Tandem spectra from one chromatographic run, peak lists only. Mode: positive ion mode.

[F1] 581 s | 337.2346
81.0701 | 12
95.0856 | 7
107.0857 | 12
109.1012 | 12
119.0858 | 13
121.1015 | 15
123.0802 | 7
133.1011 | 15
147.1168 | 11
157.1013 | 13
159.1173 | 7
161.0964 | 12
171.1177 | 21
173.0963 | 15
177.0908 | 12
185.0965 | 11
185.1330 | 12
189.0908 | 12
189.1098 | 11
189.1274 | 11
199.1123 | 12
207.1172 | 14
217.1228 | 18
217.1592 | 16
231.1383 | 15
245.1169 | 13
245.1552 | 8
259.1684 | 15
277.1795 | 6
301.1401 | 14
302.2188 | 17
305.1741 | 16
319.1519 | 12
319.1904 | 14
320.2290 | 14
337.2345 | 100

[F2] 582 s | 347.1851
95.0854 | 12
105.0698 | 11
109.0648 | 13
119.0855 | 15
121.1010 | 17
131.0857 | 15
133.1013 | 11
135.0807 | 12
145.1009 | 12
157.1012 | 18
159.1164 | 13
169.1013 | 15
171.1168 | 19
185.1324 | 18
187.1120 | 12
199.1116 | 15
201.1271 | 13
203.1071 | 12
209.1314 | 19
213.1275 | 13
223.1480 | 14
227.1075 | 15
227.1430 | 17
241.1220 | 12
241.1577 | 11
245.1169 | 12
255.1375 | 18
269.1549 | 19
273.1480 | 13
287.1636 | 24
297.1481 | 13
301.1794 | 12
311.1621 | 17
315.1582 | 32
329.1738 | 28
347.1840 | 100

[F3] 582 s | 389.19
81.0701 | 8
91.0542 | 7
95.0493 | 4
95.0855 | 6
107.0855 | 9
109.0648 | 4
109.1011 | 9
119.0858 | 8
133.1014 | 8
135.0807 | 7
157.1015 | 8
159.1175 | 7
171.1170 | 7
173.0963 | 6
185.1324 | 4
195.1169 | 4
223.1486 | 4
227.1069 | 7
241.1218 | 6
251.1436 | 6
269.1539 | 8
283.1324 | 8
283.1684 | 4
297.1479 | 8
297.1836 | 7
311.1634 | 11
311.1978 | 4
315.1577 | 6
329.1740 | 8
339.1588 | 6
353.2119 | 4
357.1679 | 12
357.2063 | 6
371.1833 | 8
371.2236 | 9
389.1940 | 100

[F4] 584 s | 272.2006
132.0808 | 1
158.0965 | 1
172.1120 | 2
174.1278 | 23
197.1328 | 1
199.1357 | 15
200.1430 | 2
213.1857 | 1
214.1592 | 31
215.1672 | 6
272.2007 | 100

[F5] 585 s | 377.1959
81.0703 | 16
93.0702 | 17
95.0494 | 18
95.0857 | 23
105.0700 | 15
107.0858 | 18
109.0650 | 25
119.0855 | 21
121.1012 | 21
135.1171 | 19
145.1015 | 17
157.1013 | 20
159.1167 | 16
169.1009 | 15
171.1174 | 19
183.1170 | 22
185.0962 | 15
187.1123 | 16
197.1325 | 22
199.1124 | 16
211.1114 | 16
211.1485 | 16
213.1277 | 18
229.1232 | 14
239.1431 | 18
243.1390 | 22
257.1547 | 21
271.1694 | 15
285.1480 | 33
299.1638 | 24
317.1743 | 19
327.1597 | 25
341.1753 | 21
345.1704 | 25
359.1841 | 28
377.1973 | 100

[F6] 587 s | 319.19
93.0700 | 14
95.0857 | 16
109.0649 | 12
109.1014 | 16
119.0855 | 20
121.1012 | 19
131.0856 | 12
133.1014 | 13
145.1013 | 20
157.1018 | 23
159.1171 | 19
161.0962 | 12
171.1171 | 24
173.1327 | 12
185.0963 | 16
185.1330 | 21
199.1121 | 15
199.1485 | 15
213.1274 | 15
217.1227 | 12
227.1069 | 15
227.1437 | 16
241.1225 | 12
241.1585 | 15
245.1539 | 14
259.1321 | 23
259.1685 | 23
269.1538 | 14
273.1846 | 25
283.1677 | 12
287.1278 | 22
287.1640 | 28
301.1429 | 13
301.1794 | 35
301.2171 | 19
319.1890 | 100

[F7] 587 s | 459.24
81.0702 | 33
93.0700 | 46
95.0490 | 39
95.0854 | 72
107.0857 | 100
109.0652 | 32
111.0810 | 38
119.0854 | 76
121.0652 | 35
121.1012 | 92
123.0805 | 36
131.0852 | 33
133.1012 | 87
135.0806 | 44
135.1172 | 35
137.0961 | 32
143.0861 | 42
145.1013 | 81
147.0808 | 35
157.1010 | 90
159.1166 | 38
161.0958 | 43
173.0961 | 77
173.1322 | 43
183.1175 | 42
187.1110 | 39
189.0904 | 35
199.1118 | 82
203.1065 | 39
209.1330 | 32
339.1592 | 36
399.2169 | 37
423.2129 | 34
427.1682 | 46
441.2263 | 37
447.3501 | 49

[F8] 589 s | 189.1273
105.0699 | 5
119.0857 | 6
120.9648 | 3
131.0854 | 2
133.1008 | 3
143.0855 | 5
145.1015 | 14
147.0807 | 6
147.1176 | 7
156.0936 | 25
159.1171 | 13
161.0957 | 3
161.1324 | 4
171.1169 | 68
174.1038 | 4
189.1273 | 100

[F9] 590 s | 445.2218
81.0702 | 5
93.0700 | 11
95.0857 | 15
105.0702 | 11
107.0857 | 7
109.0652 | 10
109.1013 | 6
119.0852 | 6
121.1011 | 7
123.0804 | 5
123.1165 | 6
131.0858 | 5
133.1011 | 6
143.0858 | 5
145.1011 | 7
147.0805 | 5
147.1169 | 6
149.0964 | 6
157.1014 | 5
159.1176 | 6
161.0967 | 5
161.1325 | 6
171.1176 | 5
173.0964 | 7
185.1327 | 6
187.1124 | 11
197.1321 | 5
199.1129 | 5
203.1069 | 5
207.1179 | 5
251.1436 | 5
279.1385 | 5
307.1686 | 5
413.1962 | 7
427.2041 | 6
445.2273 | 100

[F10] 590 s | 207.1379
81.0702 | 4
85.0285 | 100
105.0700 | 2
115.9641 | 13
119.0853 | 3
123.1168 | 65
133.1010 | 3
133.9748 | 6
147.0806 | 3
147.1165 | 4
151.0757 | 3
161.1326 | 3
165.1137 | 3
165.1278 | 2
184.0021 | 2
189.1275 | 3
207.1384 | 11

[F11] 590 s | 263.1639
81.0701 | 7
85.0650 | 16
93.0697 | 5
95.0856 | 3
105.0700 | 7
107.0856 | 8
119.0859 | 10
121.1011 | 8
131.0856 | 3
133.0651 | 5
133.1009 | 10
143.0860 | 8
145.1013 | 7
147.1170 | 6
149.0963 | 3
157.1012 | 11
159.1169 | 7
161.0963 | 30
161.1326 | 9
171.1170 | 6
175.1113 | 11
175.1478 | 3
179.1064 | 11
185.1326 | 11
189.0907 | 7
189.1273 | 14
199.1484 | 6
203.1073 | 7
203.1433 | 18
217.1590 | 11
219.1382 | 6
227.1432 | 8
231.1014 | 6
231.1379 | 18
245.1534 | 29
263.1641 | 100

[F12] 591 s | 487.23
79.0542 | 5
91.0542 | 4
93.0695 | 4
95.0493 | 5
95.0854 | 4
105.0700 | 11
107.0856 | 13
109.0648 | 4
111.0805 | 5
119.0858 | 5
121.1013 | 5
123.0804 | 6
131.0860 | 5
133.1013 | 11
143.0856 | 6
145.1012 | 6
147.1164 | 5
149.0960 | 4
157.1018 | 4
159.0807 | 5
159.1168 | 6
161.0966 | 7
169.1021 | 5
171.1166 | 5
173.0965 | 5
173.1333 | 5
175.1121 | 4
183.1165 | 4
187.0757 | 4
187.1113 | 4
221.1324 | 4
239.1433 | 4
281.1542 | 5
447.3459 | 5
451.2105 | 13
487.2293 | 100

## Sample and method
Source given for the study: environmental samples
Acquired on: Q Exactive
Preparation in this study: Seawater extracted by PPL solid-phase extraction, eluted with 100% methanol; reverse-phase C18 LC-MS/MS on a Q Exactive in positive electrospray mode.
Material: seawater dissolved organic matter
Extract: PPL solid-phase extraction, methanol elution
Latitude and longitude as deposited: 34.85 N, 121.41 W
Method: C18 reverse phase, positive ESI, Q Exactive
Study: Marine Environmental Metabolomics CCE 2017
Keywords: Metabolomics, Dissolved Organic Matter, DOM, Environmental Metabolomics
